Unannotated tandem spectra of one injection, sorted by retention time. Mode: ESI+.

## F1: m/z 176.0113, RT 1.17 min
strong (>30%): 97.994 106.999 116.004 137.000 146.006
medium (5-30%): 90.987 98.993 101.003 110.009 122.029 138.003 138.995 147.005 174.103

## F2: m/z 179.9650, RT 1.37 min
strong (>30%): 101.003
medium (5-30%): 97.970 100.074 101.078 102.079 118.001 129.986 134.954 140.013 141.005 146.005 148.003 160.998 162.973

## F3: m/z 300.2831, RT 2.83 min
strong (>30%): 149.143 162.969 196.033 208.081 210.124 219.098 220.103 223.102 225.160 253.069 263.734 273.001 274.005 291.138

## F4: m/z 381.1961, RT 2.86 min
strong (>30%): 223.093 337.161 363.179 379.172
medium (5-30%): 239.141 249.111 253.106 287.125 305.081 327.159 343.144 361.161 364.181 365.189

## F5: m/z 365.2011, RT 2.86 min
strong (>30%): 120.126 129.069 167.815 176.080 203.103 229.074 237.056 281.011 289.072 291.116 295.087 345.161 347.183 363.179

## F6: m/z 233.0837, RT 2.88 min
strong (>30%): 105.071 129.005 153.092 157.074 161.060 170.097 182.074 183.094 191.091 195.063 198.104 199.074 221.046 225.026

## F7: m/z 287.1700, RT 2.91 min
strong (>30%): 273.002 274.007
medium (5-30%): 135.118 205.086 207.098 209.112 211.067 225.128 229.074 246.980 247.988 249.155 275.010 285.120

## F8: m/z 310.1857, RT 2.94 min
strong (>30%): 143.086 149.098 232.184 233.119 245.186 250.158 273.182 274.186 290.180 291.191 292.195
medium (5-30%): 133.095 196.118 308.189

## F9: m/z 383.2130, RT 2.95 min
strong (>30%): 381.188
medium (5-30%): 167.068 195.098 223.093 238.126 265.139 290.145 307.151 337.159 363.176 364.179 365.193 366.193 380.171

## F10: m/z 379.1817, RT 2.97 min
strong (>30%): 175.070 187.076 223.061 301.080 305.139 329.173 335.145 337.167 361.160 361.203 363.177 365.192 377.161 377.193

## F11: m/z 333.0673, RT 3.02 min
strong (>30%): 275.989 277.986 290.004 292.004 303.011 304.012 305.012 306.015
medium (5-30%): 151.113 159.080 255.092 276.994 288.993 290.998

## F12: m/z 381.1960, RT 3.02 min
strong (>30%): 379.170
medium (5-30%): 149.059 177.093 209.081 225.083 237.117 256.091 305.130 345.160 361.163 362.163 363.148 365.192 379.246

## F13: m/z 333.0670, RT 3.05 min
strong (>30%): 275.989 277.988 290.003 292.002
medium (5-30%): 209.093 274.982 276.985 278.989 288.996 293.167 303.030 304.013 305.008 331.198

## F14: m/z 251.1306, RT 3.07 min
strong (>30%): 249.109
medium (5-30%): 110.036 121.066 160.127 173.170 184.059 193.086 203.065 220.089 231.141 235.127 235.185 239.126 249.186

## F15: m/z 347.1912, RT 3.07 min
strong (>30%): 135.132 185.027 205.123 210.090 247.104 263.989 289.074 291.201 303.195 315.154 331.203 345.167
medium (5-30%): 150.136 241.099

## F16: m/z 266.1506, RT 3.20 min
strong (>30%): 96.058 111.116 126.065 131.044 133.066 145.102 146.005 185.127 197.116 244.066 248.137 249.143 264.128 264.192

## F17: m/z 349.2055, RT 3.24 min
strong (>30%): 347.183
medium (5-30%): 97.104 137.033 145.097 170.107 195.035 203.109 207.098 251.115 259.113 262.154 313.185 314.149 332.194

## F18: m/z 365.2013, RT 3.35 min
strong (>30%): 207.097
medium (5-30%): 205.084 206.089 206.133 221.114 233.148 261.144 262.152 317.136 319.153 331.188 347.178 363.176 363.213

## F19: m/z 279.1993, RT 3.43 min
strong (>30%): 203.102
medium (5-30%): 137.964 166.000 185.127 186.106 195.040 199.083 200.064 202.113 222.083 240.984 261.144 261.181 277.180

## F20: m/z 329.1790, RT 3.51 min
strong (>30%): 83.119 153.841 173.100 187.114 229.138 240.087 251.172 251.194 253.139 288.169 289.204 293.204 313.175 327.190

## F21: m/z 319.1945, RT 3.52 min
strong (>30%): 162.972 240.988
medium (5-30%): 135.053 155.090 163.075 164.968 166.994 180.984 250.148 263.101 275.124 299.123 299.166 317.167

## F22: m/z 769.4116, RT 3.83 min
strong (>30%): 437.194
medium (5-30%): 355.186 356.188 404.660 433.742 438.192 439.247 453.169 457.817 463.156 553.373 599.756 619.267 722.906

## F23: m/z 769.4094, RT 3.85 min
strong (>30%): 437.193 438.193
medium (5-30%): 281.138 295.166 307.164 346.195 355.186 397.153 401.221 434.297 437.268 438.271 439.201 453.166

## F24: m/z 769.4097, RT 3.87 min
strong (>30%): 355.186 437.192 438.198
medium (5-30%): 356.187 357.209 439.199
weak (<5%): 125.021 349.204 406.107 517.784 567.251 580.116 693.371 722.274

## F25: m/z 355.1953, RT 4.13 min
strong (>30%): 113.063 135.111 162.973 180.056 194.138 224.099 227.983 231.137 233.120 277.072 277.176 294.154 303.115 353.163

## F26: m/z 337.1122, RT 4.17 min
strong (>30%): 301.214 335.216
medium (5-30%): 105.070 121.032 163.151 165.109 183.107 187.108 211.097 223.167 259.206 273.077 321.216 335.167

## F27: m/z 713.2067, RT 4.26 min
strong (>30%): 399.074
medium (5-30%): 160.988 197.012 249.041 337.103 338.109 371.077 399.210 400.074 401.071 403.236 403.244 417.085 418.084

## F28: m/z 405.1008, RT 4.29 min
strong (>30%): 337.105 403.243
medium (5-30%): 149.057 199.074 203.141 262.068 277.221 283.201 317.140 335.969 338.106 339.114 356.111 403.079

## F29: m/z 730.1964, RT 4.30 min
strong (>30%): 337.104 416.064
medium (5-30%): 149.059 195.101 227.127 332.157 361.146 407.170 416.279 417.058 417.284 418.078 430.060 434.075

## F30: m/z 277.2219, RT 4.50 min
strong (>30%): 107.086 119.087 121.101 135.115 149.133 241.187 259.203 275.160 275.202
medium (5-30%): 109.101 147.111 159.114 160.122 207.136

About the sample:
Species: Cyanobacteria
Acquired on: maXis
Preparation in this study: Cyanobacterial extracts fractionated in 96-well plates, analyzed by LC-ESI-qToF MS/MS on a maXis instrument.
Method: LC-ESI-qToF MS/MS, maXis
Study: Cyanobacteria
